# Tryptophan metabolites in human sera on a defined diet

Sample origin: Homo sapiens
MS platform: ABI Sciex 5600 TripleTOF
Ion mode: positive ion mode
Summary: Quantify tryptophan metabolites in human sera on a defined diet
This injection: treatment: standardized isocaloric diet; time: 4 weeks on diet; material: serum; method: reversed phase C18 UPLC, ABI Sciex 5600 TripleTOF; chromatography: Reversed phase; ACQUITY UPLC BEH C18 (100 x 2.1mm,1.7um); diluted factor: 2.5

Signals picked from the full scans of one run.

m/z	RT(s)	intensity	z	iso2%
163.091	635	1.5e2	-	-
383.339	635	1.4e2	-	-
419.359	635	1.1e2	-	-
275.230	635	8.2e1	-	-
292.258	637	5.0e2	1	-
235.154	637	4.1e2	-	-
341.132	637	4.1e2	-	-
299.171	637	4.0e2	-	-
223.155	637	3.9e2	-	-
300.176	637	3.7e2	-	-
279.124	637	3.2e2	-	-
355.208	637	2.7e2	-	-
195.120	637	2.6e2	-	-
247.159	637	2.6e2	-	-
351.344	637	2.5e2	-	-
371.356	637	2.0e2	-	-
249.136	637	1.8e2	-	-
169.104	637	1.7e2	-	-
287.230	637	1.5e2	-	-
147.128	637	1.4e2	-	-
355.108	637	1.3e2	-	-
239.262	637	1.3e2	-	-
123.062	637	1.3e2	-	-
137.108	637	1.0e2	-	-
259.232	637	9.4e1	-	-
144.114	637	8.5e1	-	-
279.187	639	6.8e2	-	-
431.275	639	2.8e2	-	-
373.264	642	5.5e2	-	-
235.193	642	4.2e2	-	-
429.290	642	3.8e2	-	-
322.207	642	3.3e2	-	-
302.171	642	3.2e2	-	-
261.171	642	3.1e2	-	-
312.284	642	3.0e2	-	-
382.258	642	3.0e2	-	-
353.353	642	2.8e2	-	-
173.149	642	2.8e2	-	-
324.157	642	2.7e2	-	-
123.091	642	2.5e2	-	-
187.079	642	2.4e2	-	-
371.278	642	2.4e2	-	-
367.213	642	2.4e2	-	-
209.174	642	2.3e2	-	-
271.290	642	1.8e2	-	-
325.234	642	1.6e2	-	-
316.175	642	1.5e2	-	-
212.186	642	1.5e2	-	-
183.123	642	1.3e2	-	-
269.166	642	1.2e2	-	-
364.248	644	4.2e2	-	-
141.972	646	5.7e2	-	-
220.203	646	5.2e2	-	-
219.196	646	4.7e2	-	-
326.266	646	3.8e2	-	-
195.155	646	3.6e2	-	-
228.219	646	3.3e2	-	-
235.118	646	2.8e2	-	-
371.143	646	2.3e2	-	-
153.105	649	5.7e2	-	-
135.092	649	4.3e2	-	-
107.094	649	4.3e2	-	-
314.177	651	6.2e2	-	-
364.249	656	4.2e2	-	-
267.187	656	3.3e2	-	-
330.238	656	1.9e2	-	-
331.245	656	1.6e2	-	-
274.121	656	1.1e2	-	-
124.975	658	5.6e2	-	-
335.162	658	5.3e2	-	-
115.973	658	3.9e2	-	-
194.136	658	2.8e2	-	-
235.193	658	2.5e2	-	-
150.141	658	2.3e2	-	-
114.101	658	2.3e2	-	-
234.116	658	1.6e2	-	-
104.016	658	1.3e2	-	-
327.111	658	1.3e2	-	-
94.974	658	1.3e2	-	-
179.123	658	1.2e2	-	-
145.967	658	1.1e2	-	-
142.979	658	9.2e1	-	-
329.232	660	3.9e2	-	-
397.266	660	3.7e2	-	-
382.266	660	3.0e2	-	-
55.011	660	2.6e2	-	-
100.964	660	2.3e2	-	-
344.282	660	2.0e2	-	-
227.151	660	1.7e2	-	-
236.964	660	1.4e2	-	-
71.934	660	1.3e2	-	-
140.106	660	1.1e2	-	-
169.103	660	9.5e1	-	-
399.242	660	9.0e1	-	-
129.064	660	9.0e1	-	-
153.069	660	5.5e1	-	-
144.078	662	1.2e2	-	-
373.314	665	5.9e2	-	-
153.141	665	2.8e2	-	-
61.043	665	2.4e2	-	-
135.128	665	2.0e2	-	-
97.973	665	1.7e2	-	-
209.102	665	1.6e2	-	-
203.074	665	1.1e2	-	-
181.140	665	1.1e2	-	-
53.847	665	1.1e2	-	-
127.050	665	1.1e2	-	-
188.073	665	1.0e2	-	-
56.968	665	8.4e1	-	-
157.980	665	8.0e1	-	-
439.244	665	8.0e1	-	-
253.207	667	5.5e2	-	-
220.133	667	5.1e2	-	-
118.096	667	3.2e2	-	-
195.931	667	2.7e2	-	-
94.072	667	1.7e2	-	-
117.969	667	1.7e2	-	-
161.026	667	1.5e2	-	-
311.217	667	1.4e2	-	-
122.974	667	1.3e2	-	-
191.125	667	5.4e1	-	-
229.167	669	5.5e2	-	-
185.134	669	3.5e2	-	-
53.016	669	3.2e2	-	-
124.097	669	2.9e2	-	-
384.280	669	2.3e2	-	-
128.962	669	1.8e2	-	-
447.345	669	1.5e2	-	-
351.215	669	1.2e2	-	-
149.107	669	1.0e2	-	-
70.996	669	9.2e1	-	-
84.050	669	9.0e1	-	-
85.001	669	7.0e1	-	-
116.985	669	5.6e1	-	-
186.076	672	6.5e2	-	-
122.106	672	6.1e2	-	-
117.944	672	5.9e2	-	-
113.972	672	4.6e2	-	-
98.969	672	4.6e2	-	-
237.172	672	4.2e2	-	-
89.946	672	4.0e2	-	-
145.943	672	3.8e2	-	-
186.973	672	3.6e2	-	-
309.257	672	3.2e2	-	-
136.124	672	3.1e2	-	-
136.074	672	3.1e2	-	-
199.116	672	3.0e2	-	-
238.203	672	3.0e2	-	-
155.120	672	2.4e2	-	-
97.072	672	2.4e2	-	-
353.198	672	2.3e2	-	-
301.178	672	2.1e2	-	-
187.077	672	2.0e2	-	-
84.966	672	1.9e2	-	-
367.311	672	1.8e2	-	-
331.304	672	1.7e2	-	-
125.975	672	1.6e2	-	-
426.303	672	1.5e2	-	-
156.980	672	1.4e2	-	-
261.249	672	1.2e2	-	-
97.962	672	1.1e2	-	-
94.973	672	1.1e2	-	-
158.132	672	9.1e1	-	-
311.181	674	5.3e2	-	-
217.127	674	3.9e2	-	-
387.281	674	3.3e2	-	-
306.237	674	1.0e2	-	-
336.168	674	1.0e2	-	-
200.185	674	8.8e1	-	-
407.249	674	6.9e1	-	-
151.125	674	6.4e1	-	-
213.169	676	5.2e2	-	-
242.309	676	4.9e2	-	-
239.114	676	2.6e2	-	-
323.183	676	1.6e2	-	-
123.125	676	1.4e2	-	-
325.198	676	1.1e2	-	-
137.107	676	8.4e1	-	-
251.154	679	4.8e2	-	-
300.178	679	3.5e2	-	-
313.235	679	3.2e2	-	-
309.201	679	3.1e2	-	-
209.140	679	2.8e2	-	-
179.161	679	2.2e2	-	-
384.342	679	1.8e2	-	-
381.232	679	1.3e2	-	-
346.297	679	1.0e2	-	-
413.314	681	5.2e2	-	-
149.037	681	4.7e2	-	-
239.150	681	4.2e2	-	-
341.134	681	3.8e2	1	-
367.336	681	3.7e2	-	-
375.243	681	3.3e2	-	-
433.327	681	3.2e2	-	-
108.089	681	2.9e2	-	-
308.256	681	2.9e2	-	-
193.140	681	2.7e2	-	-
271.182	681	2.4e2	-	-
273.141	681	2.3e2	-	-
269.204	681	2.3e2	-	-
